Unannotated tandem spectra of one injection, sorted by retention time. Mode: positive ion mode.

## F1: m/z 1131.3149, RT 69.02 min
# Ion m/z	Relative intensity
149.0451	87
207.0325	14
221.0847	100
222.0852	29
223.0815	20
225.0433	71
226.0437	21
239.0953	38
266.9992	14
281.0516	57
282.0518	28
283.0489	20
285.0098	42
286.0102	17
299.0621	52
300.0624	29
301.0590	17
341.0182	53
342.0185	32
343.0157	24
355.0706	67
356.0709	46
357.0684	33
359.0290	49
360.0293	25
361.0261	29
415.0370	17
416.0378	13

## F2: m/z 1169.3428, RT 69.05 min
# Ion m/z	Relative intensity
331.1876	23
341.3214	25
377.3559	26
422.3177	19
532.3400	27
561.6982	16
594.6129	17
622.6763	20
632.6114	21
667.5724	18
700.8988	29
736.9261	27
749.5805	22
770.7143	16
821.6268	21
827.0243	22
837.5126	23
845.0363	45
916.5977	17
978.6205	17
979.3062	17
1070.6840	18
1084.6106	57
1095.3102	17
1109.2184	100
1151.1719	81
1152.1517	51
1160.4346	17

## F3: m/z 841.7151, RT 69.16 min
# Ion m/z	Relative intensity
184.0386	100
764.6691	2
781.9316	5
782.7615	14
783.8557	6
794.8886	2
823.8375	40

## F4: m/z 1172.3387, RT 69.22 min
# Ion m/z	Relative intensity
531.5202	17
532.7686	21
546.4436	53
564.1022	17
566.3784	18
608.8472	17
622.7031	40
655.0997	17
723.2157	14
747.6816	14
772.7883	18
778.7413	16
824.8555	14
837.9671	70
838.7741	21
863.9312	16
864.8064	22
886.8774	16
919.6862	100
920.7110	25
1048.0398	14
1060.1221	20
1083.0562	15
1112.2772	79
1127.0221	33
1140.3071	23
1154.1556	98
1154.7710	13

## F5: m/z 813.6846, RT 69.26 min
# Ion m/z	Relative intensity
184.0342	100
753.7239	11
754.7126	8
795.8749	25
804.4984	2

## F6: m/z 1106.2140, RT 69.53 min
# Ion m/z	Relative intensity
296.3318	6
297.3353	4
535.6023	2
552.6095	59
553.6122	100
554.6152	44
555.6169	5

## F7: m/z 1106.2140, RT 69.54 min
# Ion m/z	Relative intensity
553.0366	90
553.7155	100
554.5090	30

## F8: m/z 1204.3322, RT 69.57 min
# Ion m/z	Relative intensity
264.9682	11
267.0756	9
281.0316	52
282.0809	16
283.0988	10
299.1111	13
324.9743	23
326.0687	8
326.9876	14
340.9660	38
342.0349	18
343.0409	18
355.0900	86
356.0996	32
357.0908	30
358.9518	6
415.1225	7
416.0531	6
417.1193	8
429.1475	100
430.1243	53
431.1756	63
503.1577	43
504.1694	28
505.1746	28
652.8469	10
1186.2434	10
1187.3845	16

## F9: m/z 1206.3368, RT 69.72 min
# Ion m/z	Relative intensity
281.1048	50
282.0974	51
284.0915	21
327.1326	24
341.1463	31
342.0746	32
343.1016	38
355.1668	41
356.2336	34
357.1700	64
358.2016	23
429.2149	82
430.2184	34
431.2501	59
504.3021	54
505.3279	21
505.9352	33
507.3514	20
553.0408	26
596.5881	37
603.7653	18
623.1761	20
653.7891	60
658.6004	30
1146.6487	42
1163.0513	30
1188.3577	75
1189.2839	100

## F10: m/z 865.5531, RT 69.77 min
# Ion m/z	Relative intensity
339.9609	16
473.5082	67
491.5179	100
552.6735	2
681.8052	2
804.7983	2
805.6931	19
806.6767	14
807.6989	7
847.1471	2
848.4072	14

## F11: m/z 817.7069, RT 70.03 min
# Ion m/z	Relative intensity
183.9785	100
184.9875	22
186.0718	7
799.7676	27

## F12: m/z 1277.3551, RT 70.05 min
# Ion m/z	Relative intensity
267.0491	8
281.0399	40
282.0629	14
283.0155	10
298.9706	10
325.0623	14
325.9943	5
327.0807	13
341.0371	33
342.1792	12
343.0739	9
344.9770	5
355.0897	100
356.1618	49
357.1443	33
359.1320	12
415.1281	12
416.1036	5
429.1469	86
430.2588	43
431.1300	34
503.1619	39
504.1889	23
505.2244	30
1218.3300	5
1244.8030	8
1260.5902	12
1261.4211	10

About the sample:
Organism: Homo sapiens
MS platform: LTQ Orbitrap Velos
Preparation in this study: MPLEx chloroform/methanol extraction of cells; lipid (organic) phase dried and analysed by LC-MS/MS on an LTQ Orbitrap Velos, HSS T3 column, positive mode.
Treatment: icMERS-CoV infection
Method: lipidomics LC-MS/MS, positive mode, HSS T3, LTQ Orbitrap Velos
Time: 12 h
Material: primary lung fibroblasts
Project: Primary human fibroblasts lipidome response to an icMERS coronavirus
